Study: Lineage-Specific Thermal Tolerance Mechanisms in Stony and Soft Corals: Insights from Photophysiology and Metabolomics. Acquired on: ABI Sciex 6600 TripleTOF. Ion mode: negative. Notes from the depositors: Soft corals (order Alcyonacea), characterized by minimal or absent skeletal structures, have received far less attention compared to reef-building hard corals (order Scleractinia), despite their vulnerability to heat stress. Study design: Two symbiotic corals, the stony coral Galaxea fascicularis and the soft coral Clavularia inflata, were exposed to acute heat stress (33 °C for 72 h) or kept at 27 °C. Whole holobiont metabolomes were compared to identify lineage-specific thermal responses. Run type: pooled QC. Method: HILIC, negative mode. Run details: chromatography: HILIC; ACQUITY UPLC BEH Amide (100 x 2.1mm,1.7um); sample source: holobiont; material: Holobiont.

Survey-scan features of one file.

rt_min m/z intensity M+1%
3.14 609.166 3.1e3 -
3.14 405.275 3.0e3 -
3.14 504.302 2.8e3 -
3.14 304.000 2.5e3 -
3.14 457.263 2.5e3 -
3.15 492.341 3.1e4 25
3.15 1050.740 2.8e4 -
3.15 552.330 2.6e4 -
3.15 138.055 1.9e4 -
3.15 1186.551 1.6e4 65
3.15 493.091 1.4e4 -
3.15 426.104 1.2e4 -
3.15 1047.724 1.2e4 71
3.15 142.032 9.9e3 -
3.15 328.038 7.5e3 -
3.15 562.301 7.0e3 -
3.15 708.388 6.6e3 37
3.15 200.055 6.1e3 -
3.15 574.311 6.0e3 -
3.15 283.262 5.7e3 -
3.15 753.406 4.7e3 -
3.15 120.045 4.4e3 -
3.15 631.299 4.1e3 -
3.15 388.053 4.1e3 -
3.15 973.686 3.7e3 -
3.15 435.105 3.4e3 -
3.15 271.225 2.9e3 -
3.15 1025.696 2.8e3 -
3.15 477.267 2.7e3 -
3.15 150.055 2.6e3 -
3.15 1117.692 2.5e3 -
3.15 457.256 2.3e3 -
3.15 582.188 2.1e3 -
3.16 727.390 4.4e4 39
3.16 961.655 4.3e4 50
3.16 999.524 2.8e4 58
3.16 1003.502 1.9e4 -
3.16 243.133 9.6e3 -
3.16 553.327 3.6e3 -
3.16 478.780 2.6e3 -
3.16 809.378 2.4e3 -
3.16 565.283 2.1e3 -
3.17 667.280 2.3e4 39
3.17 443.283 1.5e4 -
3.17 706.432 1.4e4 36
3.17 780.341 6.7e3 43
3.17 358.195 4.2e3 -
3.17 638.290 4.0e3 -
3.18 698.351 4.1e4 33
3.18 622.360 4.0e4 32
3.18 921.495 1.4e4 53
3.18 876.601 1.2e4 42
3.18 208.119 1.2e4 -
3.18 636.370 1.2e4 31
3.18 1055.727 1.1e4 62
3.18 430.088 1.0e4 -
3.18 391.078 1.0e4 -
3.18 1103.705 9.5e3 70
3.18 631.305 9.0e3 37
3.18 1163.719 8.9e3 71
3.18 997.669 6.9e3 -
3.18 421.268 6.6e3 -
3.18 764.361 5.9e3 58
3.18 382.145 5.4e3 -
3.18 1019.742 5.3e3 -
3.18 638.335 4.9e3 -
3.18 339.170 4.6e3 -
3.18 524.247 4.6e3 -
3.18 658.328 4.0e3 -
3.18 562.338 3.6e3 -
3.18 1180.692 3.6e3 -
3.18 419.168 3.4e3 -
3.18 266.051 3.3e3 -
3.18 878.352 3.2e3 -
3.18 639.347 2.8e3 -
3.18 414.186 2.7e3 -
3.18 283.028 2.2e3 -
3.19 395.254 3.4e4 18
3.19 527.343 2.8e4 -
3.19 538.646 2.4e4 31
3.19 523.346 1.8e4 34
3.19 377.243 1.1e4 -
3.19 528.340 8.8e3 -
3.19 1007.693 2.9e3 -
3.20 496.300 1.4e4 20
3.20 210.043 2.6e3 -
3.21 452.274 3.6e4 22
3.21 538.345 3.4e4 29
3.21 919.645 1.6e4 43
3.21 945.659 1.6e4 51
3.21 526.308 1.0e4 -
3.21 159.092 9.5e3 -
3.21 422.187 7.3e3 17
3.21 624.419 7.1e3 -
3.21 552.366 6.5e3 -
3.21 464.845 6.0e3 -
3.21 551.302 5.4e3 -
3.21 764.370 5.1e3 -
3.21 1057.730 5.1e3 -
3.21 344.217 4.4e3 -
